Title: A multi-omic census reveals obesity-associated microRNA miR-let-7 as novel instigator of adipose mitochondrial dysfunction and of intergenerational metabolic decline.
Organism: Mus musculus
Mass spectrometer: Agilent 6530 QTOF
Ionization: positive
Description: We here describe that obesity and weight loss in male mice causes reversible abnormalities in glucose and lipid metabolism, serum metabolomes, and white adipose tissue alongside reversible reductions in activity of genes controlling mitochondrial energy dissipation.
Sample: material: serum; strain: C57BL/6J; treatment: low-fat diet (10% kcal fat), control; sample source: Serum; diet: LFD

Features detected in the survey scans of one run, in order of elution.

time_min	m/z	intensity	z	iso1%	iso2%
8.98	983.714	9.2e2	1	59	-
8.98	678.475	7.5e2	1	62	-
8.99	540.446	2.0e3	-	-	-
8.99	509.279	8.3e2	-	-	-
8.99	861.616	8.2e2	-	-	-
8.99	405.298	1.5e3	-	-	-
9.00	100.156	1.4e3	-	-	-
9.00	501.375	1.3e3	-	-	-
9.00	195.125	9.8e2	-	-	-
9.00	261.130	1.2e3	-	-	-
9.00	147.981	1.2e3	-	-	-
9.00	414.326	8.0e2	-	-	-
9.01	145.983	2.5e3	-	-	-
9.01	452.391	1.9e3	1	39	-
9.01	408.369	1.7e3	-	-	-
9.01	364.341	1.4e3	-	-	-
9.01	541.445	7.9e2	-	-	-
9.01	434.334	4.0e3	-	-	-
9.01	369.293	1.7e3	-	-	-
9.02	457.338	2.5e3	-	-	-
9.02	413.323	2.3e3	-	-	-
9.02	340.360	2.0e3	-	-	-
9.02	943.986	1.6e3	-	-	-
9.02	405.303	1.5e3	-	-	-
9.02	342.369	1.4e3	-	-	-
9.02	458.349	9.8e2	-	-	-
9.02	429.301	8.6e2	-	-	-
9.02	466.532	7.7e2	-	-	-
9.02	407.208	7.0e2	-	-	-
9.02	409.369	7.9e2	-	-	-
9.03	217.103	1.4e3	-	-	-
9.03	501.167	1.1e3	1	36	-
9.03	298.344	8.0e2	-	-	-
9.04	257.306	8.7e2	-	-	-
9.04	480.236	1.5e3	-	-	-
9.04	273.168	7.5e2	-	-	-
9.04	184.985	7.1e2	-	-	-
9.05	331.209	7.0e2	-	-	-
9.05	261.130	1.1e3	-	-	-
9.06	983.709	9.0e2	-	-	-
9.06	342.373	1.3e3	-	-	-
9.07	406.202	1.5e3	-	-	-
9.07	150.028	1.1e3	-	-	-
9.07	304.298	9.3e2	-	-	-
9.07	147.077	8.5e2	-	-	-
9.07	257.302	9.3e2	-	-	-
9.07	448.345	8.8e2	-	-	-
9.07	239.147	7.1e2	-	-	-
9.08	167.034	9.2e2	-	-	-
9.08	128.151	7.0e2	-	-	-
9.08	121.140	1.2e3	-	-	-
9.08	999.685	1.1e3	-	-	-
9.08	145.115	1.0e3	-	-	-
9.08	861.605	8.2e2	-	-	-
9.08	114.069	7.9e2	-	-	-
9.08	393.296	7.0e2	-	-	-
9.09	340.354	1.8e3	-	-	-
9.09	405.299	1.4e3	-	-	-
9.09	459.281	7.7e2	-	-	-
9.09	360.342	7.3e2	-	-	-
9.10	145.985	2.6e3	-	-	-
9.10	114.065	9.5e2	-	-	-
9.10	998.694	9.0e2	-	-	-
9.10	480.230	1.1e3	-	-	-
9.10	294.938	1.1e3	-	-	-
9.10	1013.671	9.4e2	-	-	-
9.10	178.118	7.9e2	-	-	-
9.10	418.296	7.1e2	-	-	-
9.11	276.165	1.0e3	-	-	-
9.12	251.047	1.3e3	-	-	-
9.12	352.333	8.9e2	-	-	-
9.12	664.454	7.2e2	-	-	-
9.12	426.313	9.2e2	-	-	-
9.12	941.702	7.0e2	-	-	-
9.13	485.186	1.4e3	-	-	-
9.13	147.982	1.2e3	-	-	-
9.13	997.678	1.1e3	-	-	-
9.13	276.169	1.0e3	-	-	-
9.13	456.309	7.3e2	-	-	-
9.13	229.271	9.1e2	-	-	-
9.14	391.279	1.2e3	-	-	-
9.14	178.122	7.1e2	-	-	-
9.14	328.380	7.0e2	-	-	-
9.15	327.195	1.3e3	-	-	-
9.15	145.112	1.0e3	-	-	-
9.15	158.151	8.1e2	-	-	-
9.16	997.692	1.1e3	-	-	-
9.16	1013.662	9.8e2	1	73	-
9.17	417.299	1.8e3	-	-	-
9.17	147.073	8.8e2	-	-	-
9.17	485.192	1.2e3	-	-	-
9.17	894.487	6.9e2	-	-	-
9.18	722.505	9.9e2	-	-	-
9.18	702.868	9.1e2	-	-	-
9.18	678.471	7.5e2	-	-	-
9.18	122.094	1.5e3	-	-	-
9.18	406.199	1.4e3	-	-	-
9.18	294.942	9.2e2	-	-	-
9.19	121.136	1.1e3	-	-	-
9.20	242.924	1.1e3	-	-	-
